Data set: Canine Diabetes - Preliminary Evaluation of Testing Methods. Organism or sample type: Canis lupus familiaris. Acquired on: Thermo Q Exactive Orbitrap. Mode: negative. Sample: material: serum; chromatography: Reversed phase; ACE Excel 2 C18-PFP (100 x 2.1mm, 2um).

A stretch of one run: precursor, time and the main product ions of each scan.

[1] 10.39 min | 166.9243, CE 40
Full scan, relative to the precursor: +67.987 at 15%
110.935 378
138.929 999

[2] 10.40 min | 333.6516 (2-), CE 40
50.931 194
70.433 200
75.008 329
79.957 479
158.843 235
172.813 230
333.655 415
492.282 999
493.284 266
546.741 234

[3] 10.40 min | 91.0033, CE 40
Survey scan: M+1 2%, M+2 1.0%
53.421 999
62.944 975
66.851 978

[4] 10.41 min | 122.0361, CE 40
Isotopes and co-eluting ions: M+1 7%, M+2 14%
61.988 999
67.030 98
76.969 95
122.035 97

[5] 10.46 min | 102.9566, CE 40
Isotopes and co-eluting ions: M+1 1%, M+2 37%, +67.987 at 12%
51.290 99
56.146 91
59.013 999
65.706 89
74.961 214
78.782 93
97.349 88

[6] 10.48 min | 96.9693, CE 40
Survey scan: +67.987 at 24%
78.959 999
96.969 165

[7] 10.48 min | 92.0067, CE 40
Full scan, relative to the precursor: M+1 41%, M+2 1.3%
65.014 999

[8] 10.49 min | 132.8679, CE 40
57.926 15
65.014 28
73.069 18
96.970 30
122.952 16
132.868 999

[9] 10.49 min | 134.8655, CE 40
51.354 19
52.199 16
65.014 36
67.572 19
85.816 18
107.025 20
113.161 18
134.866 999

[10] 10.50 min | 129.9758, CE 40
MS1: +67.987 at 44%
61.988 999

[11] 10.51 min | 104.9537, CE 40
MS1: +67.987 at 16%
105.046 999

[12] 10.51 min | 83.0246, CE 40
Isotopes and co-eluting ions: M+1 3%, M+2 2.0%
68.001 17
83.025 999

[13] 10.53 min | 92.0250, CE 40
65.014 999
92.025 627

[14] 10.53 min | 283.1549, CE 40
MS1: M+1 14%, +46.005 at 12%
58.181 850
79.544 894
92.195 873
134.643 919
137.013 862
237.150 999

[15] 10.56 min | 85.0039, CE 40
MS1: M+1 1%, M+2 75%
57.993 45
85.004 999

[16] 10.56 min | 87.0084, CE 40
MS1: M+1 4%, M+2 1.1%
67.870 65
81.581 60
87.008 999

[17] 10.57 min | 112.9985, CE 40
68.995 999

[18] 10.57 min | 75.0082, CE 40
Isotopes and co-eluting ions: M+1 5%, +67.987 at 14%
59.126 24
63.994 30
72.993 45
75.008 999

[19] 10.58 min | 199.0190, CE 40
61.988 931
68.995 623
103.977 801
114.952 999
119.050 594
167.995 773
178.212 591
183.018 749

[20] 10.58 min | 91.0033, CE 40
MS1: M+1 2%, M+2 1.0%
57.311 805
61.118 715
62.695 699
63.075 676
65.014 999

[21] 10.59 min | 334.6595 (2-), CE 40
56.141 261
72.085 242
75.008 999
79.957 601
85.029 419
92.121 248
130.328 239
334.661 393
380.795 274
494.295 958

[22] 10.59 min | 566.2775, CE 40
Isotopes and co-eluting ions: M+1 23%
63.070 59
108.090 63
392.278 65
498.290 999

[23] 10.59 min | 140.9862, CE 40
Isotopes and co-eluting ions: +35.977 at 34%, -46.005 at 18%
82.964 145
83.025 142
97.059 999
102.862 118

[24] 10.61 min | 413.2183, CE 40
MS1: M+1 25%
57.025 263
59.990 258
78.959 384
228.776 304
413.219 999

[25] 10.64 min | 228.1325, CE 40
68.995 234
85.118 261
112.986 366
157.025 248
183.140 999

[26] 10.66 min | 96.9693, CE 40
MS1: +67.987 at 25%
78.959 999
96.969 166

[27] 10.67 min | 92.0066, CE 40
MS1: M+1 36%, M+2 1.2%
65.014 999

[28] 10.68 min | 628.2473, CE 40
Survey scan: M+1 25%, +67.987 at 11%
61.678 930
86.407 752
137.474 846
265.793 849
542.615 968
582.243 999

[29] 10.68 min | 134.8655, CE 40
51.456 14
54.288 15
56.867 13
92.849 14
96.969 14
99.358 13
102.634 14
106.222 14
134.866 999

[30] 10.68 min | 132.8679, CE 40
65.014 24
71.096 14
72.937 11
78.959 17
91.030 19
96.969 27
128.950 14
132.868 999

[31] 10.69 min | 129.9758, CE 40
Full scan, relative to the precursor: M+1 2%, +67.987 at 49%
61.988 999
65.014 31

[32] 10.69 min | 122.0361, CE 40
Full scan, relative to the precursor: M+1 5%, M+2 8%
61.988 999
67.030 98
95.025 223
122.035 125

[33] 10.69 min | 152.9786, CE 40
64.998 976
84.951 647
88.956 471
108.989 999

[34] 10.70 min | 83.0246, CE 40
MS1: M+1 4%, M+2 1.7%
68.001 9
83.025 999

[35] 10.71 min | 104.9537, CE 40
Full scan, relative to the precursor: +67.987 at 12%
50.241 871
53.115 928
57.758 808
82.406 927
99.945 999

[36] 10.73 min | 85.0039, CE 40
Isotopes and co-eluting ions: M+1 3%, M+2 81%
57.993 61
85.004 999

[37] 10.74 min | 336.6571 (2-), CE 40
75.008 306
79.957 257
85.029 258
147.928 205
182.991 215
217.003 199
307.140 220
336.658 406
498.295 999
499.297 213

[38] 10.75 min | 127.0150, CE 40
82.945 999
85.041 498
127.015 765

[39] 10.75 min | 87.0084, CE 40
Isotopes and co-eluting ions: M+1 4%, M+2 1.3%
50.409 54
50.514 50
55.641 47
76.125 70
78.847 57
87.008 999

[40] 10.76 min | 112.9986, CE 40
68.995 999

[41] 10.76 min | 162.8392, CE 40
94.981 85
118.993 636
121.052 398
136.051 57
162.839 999

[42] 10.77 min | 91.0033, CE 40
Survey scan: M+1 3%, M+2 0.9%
52.655 920
62.666 999

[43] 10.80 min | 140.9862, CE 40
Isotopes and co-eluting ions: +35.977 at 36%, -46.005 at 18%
56.951 110
72.993 129
82.954 160
83.017 140
97.060 999
124.927 122

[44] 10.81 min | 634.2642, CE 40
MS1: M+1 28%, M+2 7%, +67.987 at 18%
79.957 37
106.981 42
498.290 999
513.007 38

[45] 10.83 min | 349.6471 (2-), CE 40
54.751 841
74.472 853
85.766 803
86.931 921
108.404 916
175.733 944
189.104 810
398.404 954
468.951 999
692.922 977

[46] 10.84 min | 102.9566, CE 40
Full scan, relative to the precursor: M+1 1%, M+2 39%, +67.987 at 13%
58.958 100
59.013 999
61.988 120
74.961 178
76.927 91
89.925 132

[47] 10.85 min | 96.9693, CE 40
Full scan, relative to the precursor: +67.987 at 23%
78.959 999
96.969 169

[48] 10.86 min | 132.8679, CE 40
53.967 12
96.970 16
106.041 12
110.930 13
132.868 999

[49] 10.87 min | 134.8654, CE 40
61.053 10
65.014 14
65.998 10
91.068 10
134.866 999

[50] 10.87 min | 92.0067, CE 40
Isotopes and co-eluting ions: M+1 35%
65.014 999

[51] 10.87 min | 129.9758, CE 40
52.950 59
59.960 52
61.988 999
65.014 96
89.014 82
96.889 53

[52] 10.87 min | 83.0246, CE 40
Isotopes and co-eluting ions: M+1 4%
68.001 14
83.025 999

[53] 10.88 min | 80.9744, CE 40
61.987 893
69.019 988
78.959 999

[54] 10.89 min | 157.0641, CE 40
98.923 963
118.059 999

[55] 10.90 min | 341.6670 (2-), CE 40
75.009 268
79.957 170
85.029 157
92.080 303
156.067 999
183.012 545
274.346 187
341.665 256
496.943 166
508.309 239

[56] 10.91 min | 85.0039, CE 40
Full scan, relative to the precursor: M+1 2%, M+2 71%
57.993 59
63.295 12
85.004 999

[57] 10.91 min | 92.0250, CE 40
65.014 999
92.025 623

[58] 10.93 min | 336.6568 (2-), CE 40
59.865 921
74.702 999
75.008 847
92.088 853
139.326 891
160.346 862
173.784 850
231.593 908
404.393 873
599.108 962

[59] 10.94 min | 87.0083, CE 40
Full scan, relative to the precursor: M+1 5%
58.874 52
61.524 56
66.185 56
66.309 56
71.891 58
87.008 999

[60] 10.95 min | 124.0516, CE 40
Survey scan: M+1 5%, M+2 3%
82.041 999

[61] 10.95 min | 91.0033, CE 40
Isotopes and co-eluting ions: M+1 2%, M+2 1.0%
63.490 999
76.809 982

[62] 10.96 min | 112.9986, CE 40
68.995 999

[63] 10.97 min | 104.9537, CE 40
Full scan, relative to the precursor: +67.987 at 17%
59.364 621
64.053 642
76.959 999

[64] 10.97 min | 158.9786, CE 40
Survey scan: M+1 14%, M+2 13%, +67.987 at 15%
77.036 55
92.082 81
102.989 999
130.984 979

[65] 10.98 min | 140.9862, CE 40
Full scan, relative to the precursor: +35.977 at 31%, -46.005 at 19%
64.900 169
83.025 204
97.060 999

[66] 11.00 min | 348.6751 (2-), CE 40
85.029 692
92.082 657
423.443 644
522.324 999
669.726 750

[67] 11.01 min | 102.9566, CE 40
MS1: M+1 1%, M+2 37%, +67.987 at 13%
58.959 116
59.013 999
61.988 168
74.962 256

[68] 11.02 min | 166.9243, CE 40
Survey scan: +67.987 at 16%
50.412 62
63.641 68
66.126 64
68.438 60
87.003 65
87.624 63
110.935 370
138.930 999

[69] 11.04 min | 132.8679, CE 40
57.318 14
65.014 15
78.959 14
81.471 12
89.243 13
132.868 999

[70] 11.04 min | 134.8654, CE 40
55.023 10
65.014 14
96.969 10
134.866 999

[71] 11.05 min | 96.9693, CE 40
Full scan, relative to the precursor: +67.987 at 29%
78.959 999
96.969 160

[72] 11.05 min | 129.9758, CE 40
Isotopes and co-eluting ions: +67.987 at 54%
61.988 999
92.080 32

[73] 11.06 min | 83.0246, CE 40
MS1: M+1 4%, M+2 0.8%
66.958 11
68.001 9
83.025 999

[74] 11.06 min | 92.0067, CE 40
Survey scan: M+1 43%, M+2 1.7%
65.014 999

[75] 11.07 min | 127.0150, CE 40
57.009 238
82.946 999
85.041 425
127.015 331

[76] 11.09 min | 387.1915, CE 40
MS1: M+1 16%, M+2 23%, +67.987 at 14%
51.939 621
86.993 619
329.234 998
387.192 999

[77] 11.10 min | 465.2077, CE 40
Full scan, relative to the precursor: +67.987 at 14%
92.088 999
190.135 541
214.997 502
265.284 572
284.064 582
404.199 545

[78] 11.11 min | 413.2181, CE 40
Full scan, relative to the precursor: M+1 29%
56.065 716
63.051 871
92.087 901
141.964 753
288.736 999
330.981 833

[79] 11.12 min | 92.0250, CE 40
65.014 999
92.025 648

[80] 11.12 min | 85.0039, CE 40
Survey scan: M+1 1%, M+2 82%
53.917 11
57.993 64
73.883 11
85.004 999

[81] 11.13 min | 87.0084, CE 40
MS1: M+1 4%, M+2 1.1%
87.008 999

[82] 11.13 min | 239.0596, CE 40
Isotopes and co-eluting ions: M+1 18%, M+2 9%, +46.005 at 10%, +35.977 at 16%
74.990 155
91.022 78
93.001 68
102.957 87
108.026 43
149.010 131
195.139 56
223.009 35
223.029 999

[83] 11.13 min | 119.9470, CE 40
61.988 999
65.014 30
83.093 30

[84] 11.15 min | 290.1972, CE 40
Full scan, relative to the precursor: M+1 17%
66.041 919
129.318 941
187.317 999
201.919 836
224.354 882
270.385 984

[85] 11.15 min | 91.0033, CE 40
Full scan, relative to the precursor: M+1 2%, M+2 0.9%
51.504 747
58.875 911
65.014 999

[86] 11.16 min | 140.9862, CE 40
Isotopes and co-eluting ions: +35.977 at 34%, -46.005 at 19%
55.101 500
59.124 537
60.717 439
66.353 494
72.993 829
77.814 468
83.025 564
97.060 999
113.264 449
116.816 428

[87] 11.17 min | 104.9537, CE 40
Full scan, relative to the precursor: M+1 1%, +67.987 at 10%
61.974 999
68.963 919
94.405 792
96.799 858

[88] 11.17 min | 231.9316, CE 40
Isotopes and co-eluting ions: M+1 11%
56.700 553
58.475 574
71.384 568
99.470 542
99.926 999
111.528 505
115.921 722
118.863 555

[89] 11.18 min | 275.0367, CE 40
50.558 203
68.995 332
119.470 209
180.079 999

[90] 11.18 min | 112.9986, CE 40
68.995 999

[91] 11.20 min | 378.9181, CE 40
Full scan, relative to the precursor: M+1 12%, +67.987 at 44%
118.967 173
146.962 999
174.956 550
339.936 101
376.755 111

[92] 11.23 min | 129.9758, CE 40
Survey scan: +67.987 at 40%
61.988 999

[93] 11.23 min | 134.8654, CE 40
52.060 11
56.270 12
59.510 12
74.185 13
110.777 13
114.464 12
134.866 999

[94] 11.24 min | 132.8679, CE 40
60.319 10
65.014 12
79.813 11
96.969 18
132.868 999

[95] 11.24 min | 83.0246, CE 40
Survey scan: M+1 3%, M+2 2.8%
65.979 6
66.959 8
68.001 6
78.072 6
83.025 999

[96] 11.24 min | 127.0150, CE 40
82.946 999
85.040 836
99.990 688
107.973 725
127.015 926

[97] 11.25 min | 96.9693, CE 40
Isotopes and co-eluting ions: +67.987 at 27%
78.959 999
96.969 176

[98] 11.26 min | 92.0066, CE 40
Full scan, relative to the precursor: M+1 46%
65.014 999

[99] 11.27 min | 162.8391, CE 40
65.014 70
82.041 116
118.993 696
121.052 116
162.839 999

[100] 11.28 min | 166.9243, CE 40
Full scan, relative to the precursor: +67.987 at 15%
82.041 76
110.934 381
116.939 71
138.930 999

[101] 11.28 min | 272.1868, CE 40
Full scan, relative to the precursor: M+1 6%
68.125 764
73.916 944
127.674 718
160.797 849
179.226 999
268.589 845

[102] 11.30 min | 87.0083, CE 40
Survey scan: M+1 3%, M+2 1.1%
55.206 55
55.879 58
63.455 62
73.366 59
87.008 999

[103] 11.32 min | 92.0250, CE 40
65.014 999
92.025 779

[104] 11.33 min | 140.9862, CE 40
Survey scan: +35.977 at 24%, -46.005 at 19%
63.066 379
65.028 388
68.014 415
82.954 685
97.060 999
99.057 542
112.892 611

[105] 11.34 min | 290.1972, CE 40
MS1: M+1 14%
221.721 980
262.858 999

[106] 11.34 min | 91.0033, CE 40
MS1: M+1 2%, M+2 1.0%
65.014 999

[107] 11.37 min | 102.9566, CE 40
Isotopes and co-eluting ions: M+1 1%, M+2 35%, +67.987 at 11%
59.013 999
61.988 201
74.961 681
89.925 183
102.957 149

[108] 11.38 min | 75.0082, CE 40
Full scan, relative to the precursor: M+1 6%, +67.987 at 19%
57.396 36
69.607 30
75.008 999

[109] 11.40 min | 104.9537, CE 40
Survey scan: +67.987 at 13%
57.038 999
66.546 797
91.527 839

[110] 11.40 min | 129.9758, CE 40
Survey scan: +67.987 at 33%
61.988 999
88.699 30

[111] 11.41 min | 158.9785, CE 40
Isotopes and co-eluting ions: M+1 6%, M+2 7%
55.845 68
72.132 72
102.988 948
130.984 999
132.215 70

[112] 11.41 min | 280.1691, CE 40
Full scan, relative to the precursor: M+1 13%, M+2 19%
53.389 736
61.974 741
72.522 875
91.845 852
102.402 922
138.450 999
175.433 839
184.749 859
258.326 876
277.449 863

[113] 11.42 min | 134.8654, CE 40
65.014 8
134.866 999

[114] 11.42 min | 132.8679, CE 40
70.008 9
96.969 18
124.091 9
132.868 999

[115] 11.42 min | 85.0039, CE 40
57.034 14
57.992 28
85.004 999

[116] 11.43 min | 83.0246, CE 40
56.001 7
66.089 6
68.001 11
83.025 999

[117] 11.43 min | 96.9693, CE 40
78.959 999
96.969 163

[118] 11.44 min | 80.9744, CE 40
57.513 999
